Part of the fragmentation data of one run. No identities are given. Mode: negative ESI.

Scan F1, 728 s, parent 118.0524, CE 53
72.0091: 66.5
74.0249: 100.0
91.9768: 25.0
118.0523: 27.6

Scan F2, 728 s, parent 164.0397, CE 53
59.0136: 40.6
63.9624: 39.4
75.0090: 100.0
91.9751: 26.1

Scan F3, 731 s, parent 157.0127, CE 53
57.5110: 11.0
59.3848: 9.4
66.8599: 10.5
69.8324: 11.2
88.7343: 11.4
89.0250: 100.0

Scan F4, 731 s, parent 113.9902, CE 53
57.0419: 30.5
70.0298: 100.0
74.2888: 36.2
78.1728: 38.3
82.6067: 32.3
88.3109: 37.1
91.9737: 45.5
94.4615: 34.8

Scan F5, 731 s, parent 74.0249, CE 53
60.2454: 1.4
74.0249: 100.0

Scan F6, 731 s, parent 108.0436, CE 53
64.0713: 4.7
75.0131: 74.8
77.0287: 100.0
91.9744: 7.7
108.0437: 52.2

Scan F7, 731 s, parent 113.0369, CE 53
68.9957: 17.8
84.9914: 6.8
85.0297: 10.3
95.0258: 15.8
96.0103: 13.9
113.0372: 100.0

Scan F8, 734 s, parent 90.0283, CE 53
63.4680: 4.1
64.4596: 4.0
64.5908: 3.8
68.2485: 3.8
90.0285: 100.0

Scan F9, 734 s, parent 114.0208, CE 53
59.9227: 19.7
61.1408: 16.8
61.7558: 17.2
63.5383: 18.6
70.0299: 100.0
80.2201: 19.1
100.7228: 24.1
114.0205: 28.4

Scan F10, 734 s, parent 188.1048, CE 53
58.8522: 2.3
64.4285: 2.0
69.1116: 2.5
69.8107: 2.2
101.8215: 2.9
123.8935: 2.4
145.0994: 100.0
180.7383: 2.6
188.1051: 3.7

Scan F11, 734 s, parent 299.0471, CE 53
74.0250: 59.0
91.9747: 26.7
104.0366: 100.0
166.0633: 21.6
219.9232: 19.7
231.0605: 55.7

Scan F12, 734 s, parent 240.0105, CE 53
52.9594: 69.0
60.1323: 63.8
60.8661: 69.0
71.8130: 74.5
73.0317: 72.6
104.0368: 100.0
125.2024: 90.2

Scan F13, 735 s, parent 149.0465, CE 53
65.8885: 22.3
71.0141: 41.7
73.0295: 33.8
89.0252: 79.5
132.9511: 28.7
137.9042: 25.8
149.0465: 100.0

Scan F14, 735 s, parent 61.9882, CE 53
61.9883: 100.0

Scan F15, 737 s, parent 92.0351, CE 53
56.7209: 9.9
59.3976: 10.0
63.2866: 9.9
68.9133: 9.0
83.2355: 10.2
92.0353: 100.0

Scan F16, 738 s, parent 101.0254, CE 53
52.9850: 20.9
57.0344: 64.2
59.0137: 100.0
73.0297: 83.4

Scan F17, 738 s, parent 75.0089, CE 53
75.0090: 100.0

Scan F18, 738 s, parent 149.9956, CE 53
50.5664: 50.1
51.5939: 49.7
63.8188: 60.0
87.3260: 62.4
97.2488: 83.1
114.7445: 62.1
149.9957: 100.0

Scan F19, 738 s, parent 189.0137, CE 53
61.9883: 100.0
74.0251: 5.7
104.0368: 7.9
110.8550: 4.7
140.8604: 4.3

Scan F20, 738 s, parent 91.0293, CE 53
55.0300: 23.7
57.2843: 25.9
61.3731: 22.8
79.8967: 25.2
91.0295: 100.0

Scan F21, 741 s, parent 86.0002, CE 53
51.1557: 25.9
56.2071: 23.3
57.2406: 22.4
61.1392: 26.8
84.4538: 30.2
86.0003: 100.0

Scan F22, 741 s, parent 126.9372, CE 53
51.0180: 92.7
55.5024: 76.4
56.6243: 75.7
62.5063: 96.7
68.5986: 96.0
70.0999: 100.0
79.4031: 92.5
99.8058: 93.0

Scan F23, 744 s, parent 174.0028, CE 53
52.6461: 5.6
57.1690: 6.1
58.1696: 5.6
61.9883: 100.0
64.3743: 5.5
88.3385: 5.6
89.5159: 6.0
117.2940: 6.4
123.7787: 6.2
126.0358: 5.7

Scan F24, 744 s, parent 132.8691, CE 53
55.1721: 13.9
63.1244: 15.7
63.4907: 14.8
73.7862: 15.0
74.3589: 15.6
115.0051: 18.7
132.8691: 100.0

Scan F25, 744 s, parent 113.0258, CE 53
51.4398: 27.4
53.2777: 22.7
55.3301: 23.1
68.9957: 100.0
85.0299: 58.5
113.0255: 37.5

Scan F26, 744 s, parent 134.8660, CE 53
59.0136: 14.7
72.9929: 24.1
74.9702: 12.1
75.0089: 98.9
134.8664: 100.0

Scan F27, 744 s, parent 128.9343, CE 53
60.7536: 36.8
64.6980: 45.5
87.5857: 42.0
91.9737: 100.0
96.9993: 50.8

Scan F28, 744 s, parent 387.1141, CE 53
56.8960: 63.9
61.9796: 72.3
67.2811: 80.6
69.2763: 75.8
117.7625: 81.8
135.7067: 89.6
143.0689: 100.0
156.4705: 97.9
210.6739: 83.2

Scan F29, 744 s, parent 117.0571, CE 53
56.9698: 51.1
72.9201: 65.1
85.0413: 53.4
89.0658: 58.8
99.9270: 92.2
117.0564: 100.0

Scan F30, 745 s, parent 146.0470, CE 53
56.0772: 34.7
63.9918: 33.1
102.0569: 100.0
108.0871: 37.4
146.0469: 52.3

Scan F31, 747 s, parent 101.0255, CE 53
55.0186: 34.3
59.0136: 49.0
71.0137: 47.5
73.0297: 100.0
91.9749: 41.7
101.0254: 72.3

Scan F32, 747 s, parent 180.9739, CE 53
56.0041: 85.5
62.6665: 76.8
71.6389: 79.9
137.9721: 100.0

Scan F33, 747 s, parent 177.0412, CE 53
60.2041: 85.7
91.9736: 99.8
106.2336: 93.3
126.7228: 91.9
151.2514: 100.0

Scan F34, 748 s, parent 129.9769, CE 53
61.9882: 100.0
68.0400: 45.9
75.7486: 47.0
76.7241: 47.9
83.8896: 52.0

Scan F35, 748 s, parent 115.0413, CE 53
53.3341: 84.1
54.9713: 74.5
58.1985: 74.7
83.7462: 100.0

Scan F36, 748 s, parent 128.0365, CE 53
50.4411: 52.3
60.6057: 50.5
68.1354: 54.9
68.7207: 68.4
83.4551: 58.9
91.9759: 66.4
128.0364: 100.0

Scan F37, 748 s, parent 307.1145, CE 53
55.4562: 37.1
90.5653: 52.9
91.9745: 79.7
112.5658: 45.5
132.2211: 44.4
145.0627: 100.0
269.6040: 50.4

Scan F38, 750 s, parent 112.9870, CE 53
62.9105: 29.8
68.9959: 100.0
69.9483: 25.1
84.0659: 30.2
85.0300: 45.5

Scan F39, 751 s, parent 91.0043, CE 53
63.2385: 95.9
78.8998: 100.0
84.8215: 94.4

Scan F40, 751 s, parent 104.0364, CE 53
67.9862: 12.8
72.0093: 55.4
74.0249: 100.0
74.0284: 13.6
104.0364: 72.9

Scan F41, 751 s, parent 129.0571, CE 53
67.4014: 100.0
70.1641: 91.9
80.7734: 91.0

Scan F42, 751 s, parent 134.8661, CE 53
72.9935: 9.0
75.0090: 33.6
96.0735: 6.0
108.9803: 6.2
134.8668: 100.0

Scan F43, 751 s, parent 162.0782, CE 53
63.5248: 28.4
64.8188: 29.9
71.6230: 29.1
84.4523: 28.5
112.5638: 30.7
131.8149: 34.5
134.0070: 30.4
153.4969: 38.8
162.0783: 100.0

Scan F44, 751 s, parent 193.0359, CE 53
54.3591: 100.0
57.0669: 78.7
58.6032: 93.8
67.8223: 93.0
67.8265: 90.6
74.2836: 98.1
169.8617: 95.9

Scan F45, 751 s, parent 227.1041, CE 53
77.1118: 84.6
91.9748: 80.4
127.0894: 78.7
139.1197: 61.1
153.0647: 76.0
227.1045: 100.0

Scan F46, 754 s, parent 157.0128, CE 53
86.0232: 9.4
89.0251: 100.0
134.0007: 9.0
155.0955: 9.5

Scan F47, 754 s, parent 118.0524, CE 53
62.2931: 18.8
64.7802: 18.7
66.1711: 19.9
72.0093: 68.7
74.0250: 100.0
110.6639: 26.3

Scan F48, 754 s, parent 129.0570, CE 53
65.5669: 60.2
69.0347: 73.4
77.6496: 63.9
85.0664: 100.0
93.3430: 53.5

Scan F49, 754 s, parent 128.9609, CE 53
70.4703: 100.0
87.1581: 87.1
91.6205: 98.3
106.5937: 78.3

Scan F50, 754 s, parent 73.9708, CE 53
52.1821: 74.4
66.5378: 92.4
67.1193: 89.2
70.8483: 100.0

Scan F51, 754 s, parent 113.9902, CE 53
60.3314: 84.4
61.5954: 79.3
67.7534: 88.0
78.9077: 99.1
93.7301: 100.0

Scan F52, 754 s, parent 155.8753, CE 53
50.4299: 9.9
54.1630: 12.2
57.9756: 100.0
155.8748: 19.3

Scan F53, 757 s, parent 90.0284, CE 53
56.0118: 4.1
61.8849: 4.0
61.9878: 4.2
66.9834: 5.4
68.9583: 4.6
90.0284: 100.0

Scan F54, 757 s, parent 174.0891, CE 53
61.9883: 100.0
129.0261: 4.2
131.0840: 94.4
151.9737: 4.6
168.0775: 4.2
174.0894: 4.0

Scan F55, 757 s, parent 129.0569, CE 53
58.1294: 60.4
65.3577: 57.4
71.4403: 58.0
76.3502: 62.1
85.0665: 100.0
91.9751: 76.3
114.0207: 64.2

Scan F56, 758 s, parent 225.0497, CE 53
72.0093: 35.4
181.0612: 32.9
207.0396: 28.3
225.0505: 100.0

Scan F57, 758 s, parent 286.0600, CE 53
79.9578: 94.4
84.0484: 18.4
124.0087: 100.0
201.7760: 18.8

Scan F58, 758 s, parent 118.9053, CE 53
57.4322: 86.4
59.0137: 86.1
59.7885: 91.3
72.8321: 81.2
92.0464: 100.0
103.6192: 98.2
114.9117: 88.4

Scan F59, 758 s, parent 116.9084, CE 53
50.0671: 42.0
71.0502: 56.2
73.0297: 94.4
90.0898: 54.3
93.0387: 63.7
99.9267: 100.0

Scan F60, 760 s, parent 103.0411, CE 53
57.0343: 19.7
59.0137: 100.0
73.0297: 68.1
87.9258: 19.0
103.0412: 80.1

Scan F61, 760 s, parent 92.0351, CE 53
57.1214: 9.7
57.5044: 12.3
89.9907: 12.5
92.0356: 100.0

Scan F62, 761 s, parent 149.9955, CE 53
52.2558: 70.3
54.0348: 66.0
60.3224: 73.8
61.5857: 68.1
64.1427: 86.1
77.1565: 88.3
92.4106: 97.8
126.0271: 94.9
138.8396: 100.0

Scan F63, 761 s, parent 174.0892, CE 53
55.2933: 5.6
131.0840: 19.4
132.0875: 100.0

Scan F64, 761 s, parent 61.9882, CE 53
61.9883: 100.0

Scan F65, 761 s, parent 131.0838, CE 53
71.0137: 28.7
88.0411: 100.0
92.0757: 31.1
97.0755: 27.4
102.8503: 31.1
115.0054: 37.7
125.9488: 29.5

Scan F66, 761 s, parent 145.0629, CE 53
94.3655: 100.0
102.4129: 90.1

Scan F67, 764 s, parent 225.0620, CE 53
72.4198: 50.1
91.9754: 100.0
141.7062: 50.0
162.1672: 48.1

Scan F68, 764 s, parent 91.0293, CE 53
50.8700: 23.1
65.6224: 26.2
71.0933: 25.1
73.2252: 28.3
87.8854: 28.2
91.0292: 100.0

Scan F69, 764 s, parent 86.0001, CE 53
57.0036: 28.6
75.9859: 43.9
76.0594: 33.1
86.0000: 100.0

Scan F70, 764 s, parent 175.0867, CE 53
91.9737: 3.5
109.8646: 1.5
131.0839: 29.0
132.0876: 100.0

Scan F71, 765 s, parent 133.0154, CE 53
55.0230: 18.7
71.0140: 71.2
93.8779: 20.3
115.0052: 100.0
133.0156: 37.1

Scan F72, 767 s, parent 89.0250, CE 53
71.0138: 3.0
87.0093: 2.0
89.0250: 100.0

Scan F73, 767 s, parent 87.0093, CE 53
87.0092: 100.0

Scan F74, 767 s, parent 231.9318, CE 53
83.0572: 47.1
99.9266: 100.0
107.0828: 52.7
127.8883: 68.2
131.0842: 80.9
222.7845: 53.3

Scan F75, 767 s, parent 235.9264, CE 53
53.9185: 68.8
88.0987: 72.0
105.0821: 81.9
106.8587: 100.0

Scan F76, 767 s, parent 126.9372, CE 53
62.4889: 46.0
79.1741: 44.5
79.2235: 47.9
79.5433: 57.1
82.9468: 100.0
84.0883: 62.2
102.7309: 60.4

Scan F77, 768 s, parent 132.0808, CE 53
85.0628: 25.1
88.0411: 100.0

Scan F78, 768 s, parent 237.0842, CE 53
60.9117: 23.7
61.9882: 100.0
71.0991: 21.1
118.8966: 21.6
193.2169: 23.8
211.2460: 24.7

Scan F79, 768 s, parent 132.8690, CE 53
71.0140: 78.4
71.9347: 36.4
115.0051: 52.1
132.8690: 100.0

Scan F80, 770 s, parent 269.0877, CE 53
89.0249: 100.0
120.8939: 52.8
141.9879: 45.9
244.0322: 55.5
251.1866: 48.5

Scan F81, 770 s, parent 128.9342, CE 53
63.4838: 67.4
66.9533: 68.7
69.0120: 69.2
73.0872: 72.7
73.5046: 63.1
73.7269: 65.1
79.7600: 65.0
80.4759: 69.1
84.6505: 67.1
125.2445: 100.0

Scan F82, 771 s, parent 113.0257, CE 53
68.9958: 100.0
69.6691: 22.3
85.0305: 28.6

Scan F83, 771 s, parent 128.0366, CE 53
56.7628: 54.3
96.3838: 64.3
112.0103: 68.7
112.7043: 67.8
114.4247: 65.9
128.0365: 100.0

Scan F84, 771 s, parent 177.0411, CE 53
60.6137: 57.5
91.9754: 94.3
128.5089: 70.3
131.0840: 100.0
134.7352: 65.0

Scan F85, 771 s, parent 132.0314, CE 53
50.5940: 32.1
70.7652: 41.6
76.9482: 53.8
84.4663: 41.9
88.0410: 100.0

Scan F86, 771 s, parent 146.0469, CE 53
50.8127: 64.8
56.2387: 64.2
78.7284: 63.9
87.2982: 67.5
91.9745: 100.0
106.4198: 73.9
118.4680: 65.9
128.0361: 78.2
138.7793: 76.6
143.5182: 72.2

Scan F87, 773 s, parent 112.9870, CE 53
52.9569: 16.4
68.9959: 100.0
85.0300: 45.7

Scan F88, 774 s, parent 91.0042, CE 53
51.3894: 70.5
51.3965: 71.8
57.8864: 74.5
62.0398: 76.5
62.2287: 71.3
63.8755: 69.0
73.8911: 100.0

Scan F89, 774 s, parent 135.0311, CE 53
72.9935: 25.1
75.0089: 100.0
89.0252: 24.4
89.8626: 18.2
135.0314: 70.1

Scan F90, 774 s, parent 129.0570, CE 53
51.3975: 79.4
51.5942: 82.2
52.2441: 76.5
53.3319: 74.8
54.3140: 82.9
59.8129: 72.9
92.3428: 100.0
95.0237: 84.1

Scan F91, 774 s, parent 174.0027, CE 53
61.9882: 68.0
86.9239: 2.7
89.0248: 3.1
131.0839: 100.0

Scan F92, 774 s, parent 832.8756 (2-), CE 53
286.7445: 24.3
298.1384: 23.6
327.8243: 19.5
330.1905: 19.2
443.3598: 28.4
622.9048: 29.4
832.8786: 100.0

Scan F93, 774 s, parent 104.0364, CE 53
72.0092: 42.6
74.0248: 55.3
90.9540: 22.4
91.9753: 100.0
104.0362: 29.6

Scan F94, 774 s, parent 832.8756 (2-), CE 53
131.0836: 10.9
215.3970: 14.4
271.0429: 17.4
364.6299: 21.6
832.8777: 100.0
959.6290: 19.7
1601.8895: 27.8

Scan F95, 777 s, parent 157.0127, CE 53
89.0250: 100.0
107.6116: 22.0

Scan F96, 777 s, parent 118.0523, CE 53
72.0091: 62.9
74.0250: 100.0
92.3232: 41.1
111.2767: 36.1
113.3016: 39.6

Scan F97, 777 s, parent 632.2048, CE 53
56.8000: 56.0
69.2395: 68.1
82.2542: 72.7
87.0088: 77.5
91.9729: 100.0
128.2001: 70.6
185.2473: 71.0
216.5803: 92.0
299.5203: 76.4
481.0782: 94.2

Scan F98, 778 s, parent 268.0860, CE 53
82.8807: 42.4
82.9210: 35.7
114.9737: 40.8
123.9184: 40.7
143.9437: 43.3
167.0389: 51.9
219.2307: 48.1
245.7268: 45.5
268.0875: 100.0

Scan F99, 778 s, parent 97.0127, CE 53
52.2801: 59.8
58.5414: 53.6
60.2187: 66.9
78.9593: 100.0
82.8745: 58.8

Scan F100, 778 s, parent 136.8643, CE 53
63.0840: 14.1
67.1221: 15.7
79.5148: 14.6
81.1330: 16.5
86.3452: 15.1
93.0355: 100.0
130.4665: 19.0
136.8643: 56.6

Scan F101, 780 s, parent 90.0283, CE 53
56.0853: 4.1
59.4385: 4.8
79.9523: 4.1
90.0284: 100.0

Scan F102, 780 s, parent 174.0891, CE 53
61.9882: 100.0
91.9737: 11.3
108.9156: 5.4
115.0364: 5.9
128.1049: 6.1
131.0839: 63.0
140.1481: 5.5

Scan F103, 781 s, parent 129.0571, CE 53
59.8078: 45.9
62.7200: 49.3
81.8186: 56.6
85.0665: 100.0
86.4662: 57.8
88.6031: 54.5
120.9573: 55.7

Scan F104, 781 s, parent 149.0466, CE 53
61.9511: 43.1
76.9704: 53.2
89.0250: 100.0
91.9729: 46.3
149.0466: 53.5

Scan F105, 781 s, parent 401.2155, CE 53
51.2155: 19.6
63.5051: 20.2
63.5278: 19.7
88.1626: 21.9
105.4755: 21.5
108.6565: 20.5
131.0837: 56.3
166.4102: 23.0
383.2016: 33.6
401.2159: 100.0

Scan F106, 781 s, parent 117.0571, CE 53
59.0176: 39.6
71.0504: 54.2
79.0479: 53.3
99.9269: 100.0

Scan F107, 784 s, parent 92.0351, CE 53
56.4195: 8.4
92.0354: 100.0

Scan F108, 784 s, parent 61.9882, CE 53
61.9883: 100.0

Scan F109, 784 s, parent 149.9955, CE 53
51.7642: 76.3
54.5062: 75.9
69.9731: 85.0
83.4946: 99.2
87.1637: 100.0

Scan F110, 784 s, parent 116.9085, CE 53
55.0092: 43.2
71.0505: 100.0
73.0298: 88.7
99.9269: 96.7

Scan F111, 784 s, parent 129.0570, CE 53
62.9488: 43.8
85.0664: 100.0
91.9733: 93.9
93.8870: 41.9
98.1282: 41.6

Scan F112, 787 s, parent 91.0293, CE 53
86.5633: 25.4
91.0294: 100.0

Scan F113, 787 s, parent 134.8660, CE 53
72.9935: 9.9
75.0089: 56.7
92.0244: 7.3
134.8668: 100.0

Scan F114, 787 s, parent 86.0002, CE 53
54.4865: 30.5
75.2220: 29.2
82.5889: 31.0
86.0003: 100.0

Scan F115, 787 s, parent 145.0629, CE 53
55.5362: 70.4
56.0853: 64.2
65.7508: 76.4
66.1077: 79.2
67.0113: 82.7
67.6735: 92.8
71.1331: 76.5
75.0380: 91.8
86.1963: 79.4
95.7010: 100.0

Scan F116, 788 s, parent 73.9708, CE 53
51.9501: 88.1
73.9706: 100.0

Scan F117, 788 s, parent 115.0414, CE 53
62.1596: 82.4
65.9739: 83.4
75.6420: 87.1
76.8890: 90.2
78.5285: 96.4
78.5572: 87.0
91.6304: 92.4
91.9756: 87.7
99.4648: 100.0
103.5152: 93.1

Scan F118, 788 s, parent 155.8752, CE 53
50.4830: 14.9
57.2431: 15.9
57.9756: 100.0
129.3440: 23.2
155.8755: 28.0

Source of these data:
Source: Rattus norvegicus
Mass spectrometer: Thermo Q Exactive Orbitrap
Sample: dose: 15 mg/kg/day; treatment: fluoxetine; material: serum; time: 3 weeks treatment; health: control (group housed); group: Control
Study: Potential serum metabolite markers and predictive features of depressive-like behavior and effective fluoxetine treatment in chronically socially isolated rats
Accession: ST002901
